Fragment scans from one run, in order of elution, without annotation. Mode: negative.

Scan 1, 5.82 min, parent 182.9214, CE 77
83.025 999
182.921 165
114.920 119
59.014 87
60.980 43

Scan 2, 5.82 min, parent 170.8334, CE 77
91.788 999
44.722 908

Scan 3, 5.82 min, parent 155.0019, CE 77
134.680 999
97.555 913
147.085 875
95.160 854
41.918 798
71.250 788
66.264 767
61.646 745

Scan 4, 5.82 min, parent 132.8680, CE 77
132.868 999
132.895 7

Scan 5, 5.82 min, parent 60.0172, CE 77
60.017 999

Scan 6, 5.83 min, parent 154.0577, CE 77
48.000 999
134.576 43
110.846 41
58.322 39
58.886 38

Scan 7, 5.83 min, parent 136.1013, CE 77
136.101 999
59.886 99
95.284 95
75.115 84
70.708 75

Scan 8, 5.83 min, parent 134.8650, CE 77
134.865 999
134.893 8

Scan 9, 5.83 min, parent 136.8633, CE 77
136.863 999
88.080 14
59.014 14
46.002 14
90.096 14

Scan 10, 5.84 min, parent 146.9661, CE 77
61.988 999
71.050 143
55.447 50
90.639 44
58.600 39

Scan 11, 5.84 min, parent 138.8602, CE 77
138.860 999
102.262 96
80.400 90
73.169 88
102.090 85
99.637 82
46.471 77
97.380 77

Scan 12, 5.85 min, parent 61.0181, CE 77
61.018 999

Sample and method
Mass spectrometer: Thermo Orbitrap Exploris 240
Run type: pooled QC
Sample: material: Bacterial cells
Project: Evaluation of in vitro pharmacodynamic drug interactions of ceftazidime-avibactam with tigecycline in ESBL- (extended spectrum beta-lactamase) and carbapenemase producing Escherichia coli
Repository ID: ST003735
